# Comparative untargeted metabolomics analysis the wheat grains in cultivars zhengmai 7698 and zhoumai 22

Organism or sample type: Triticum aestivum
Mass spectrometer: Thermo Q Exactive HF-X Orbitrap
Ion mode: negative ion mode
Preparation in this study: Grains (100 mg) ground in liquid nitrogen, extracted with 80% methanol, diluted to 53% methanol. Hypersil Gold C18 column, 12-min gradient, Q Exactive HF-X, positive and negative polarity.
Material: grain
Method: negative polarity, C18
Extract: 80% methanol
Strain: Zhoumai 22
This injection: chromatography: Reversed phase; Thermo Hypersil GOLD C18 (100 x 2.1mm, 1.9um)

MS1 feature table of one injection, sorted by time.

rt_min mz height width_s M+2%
5.37 485.1786 3.7e6 4 -
5.37 225.0766 3.5e6 8 -
5.37 251.0536 2.6e6 5 -
5.37 577.2148 2.4e6 6 -
5.37 627.1547 2.0e6 5 -
5.37 216.9928 2.0e6 18 -
5.37 511.1095 1.5e6 4 -
5.37 423.2496 1.4e6 20 -
5.38 603.1701 7.9e6 5 -
5.38 329.1395 4.8e6 9 -
5.38 342.1198 4.6e6 5 -
5.38 457.1359 4.0e6 6 -
5.38 499.1073 3.7e6 4 -
5.38 293.1149 3.1e6 3 -
5.38 179.0345 3.1e6 9 -
5.38 468.1505 2.8e6 3 -
5.38 539.1766 2.8e6 6 -
5.38 519.2083 2.3e6 5 -
5.38 827.2638 2.3e6 5 -
5.38 509.1666 2.0e6 5 -
5.38 601.1773 1.9e6 6 -
5.38 727.2461 1.8e6 7 -
5.38 405.2390 1.8e6 6 -
5.38 617.2255 1.7e6 4 -
5.38 109.0283 1.7e6 4 -
5.38 135.0077 1.5e6 3 -
5.38 447.1505 1.5e6 4 -
5.38 567.0946 1.4e6 3 -
5.38 511.1458 1.3e6 7 -
5.39 533.1876 6.8e6 5 -
5.39 332.1254 6.8e6 5 -
5.39 649.2122 6.7e6 5 -
5.39 627.2302 3.3e6 5 -
5.39 473.1667 3.3e6 5 -
5.39 363.0755 2.4e6 4 -
5.39 530.1881 2.1e6 4 -
5.39 354.1072 2.0e6 3 -
5.39 281.0667 1.9e6 5 -
5.39 469.1171 1.7e6 4 -
5.39 395.1113 1.4e6 3 -
5.39 493.1542 1.4e6 3 -
5.39 593.2466 1.3e6 10 -
5.40 459.1510 6.7e6 5 -
5.40 209.0035 5.3e6 26 -
5.40 417.1774 3.6e6 9 -
5.40 484.1827 3.5e6 5 -
5.40 186.9818 2.4e6 18 -
5.40 145.0071 2.0e6 18 -
5.40 322.0931 1.6e6 3 -
5.40 361.1513 1.4e6 9 -
5.41 633.1803 6.5e6 6 -
5.41 345.1171 4.8e6 4 -
5.41 979.3101 3.1e6 5 -
5.41 669.2604 2.6e6 3 -
5.41 547.2400 2.5e6 7 -
5.41 459.1111 2.3e6 4 -
5.41 210.0768 1.7e6 14 -
5.41 419.1348 1.5e6 11 -
5.41 637.2140 1.5e6 5 -
5.41 243.1714 1.5e6 6 -
5.41 393.1314 1.5e6 3 -
5.41 359.1142 1.4e6 5 -
5.41 521.1678 1.4e6 4 -
5.41 185.0813 1.3e6 12 -
5.41 575.1404 1.3e6 4 -
5.42 551.2140 8.1e6 5 -
5.42 211.0244 5.2e6 5 -
5.42 295.0825 3.4e6 6 -
5.42 539.1409 3.2e6 4 -
5.42 239.0139 2.5e6 59 -
5.42 607.2029 1.8e6 5 -
5.42 528.1988 1.7e6 9 -
5.42 297.1343 1.6e6 4 -
5.42 259.0726 1.6e6 4 -
5.42 549.1986 1.5e6 2 -
5.42 549.1625 1.3e6 15 -
5.43 194.9879 6.4e6 17 -
5.43 389.1244 6.2e6 5 -
5.43 255.1238 4.6e6 14 -
5.43 417.1659 4.1e6 3 -
5.43 609.1824 3.1e6 6 -
5.43 949.2982 2.8e6 5 -
5.43 579.1727 2.5e6 6 -
5.43 597.2207 1.7e6 4 -
5.43 639.2508 1.6e6 3 -
5.43 1225.3818 1.6e6 4 -
5.43 327.1239 1.5e6 4 -
5.43 783.2732 1.5e6 3 -
5.43 373.0938 1.4e6 2 -
5.43 245.1393 1.4e6 8 -
5.43 215.0823 1.3e6 5 -
5.43 221.6049 1.3e6 5 -
5.44 195.0294 8.1e6 5 -
5.44 533.1668 4.3e6 5 -
5.44 233.0038 4.1e6 46 -
5.44 457.1718 3.4e6 12 -
5.44 421.1632 2.8e6 5 -
5.44 615.2088 2.4e6 6 -
5.44 369.1345 2.0e6 5 -
5.44 411.1876 1.8e6 6 -
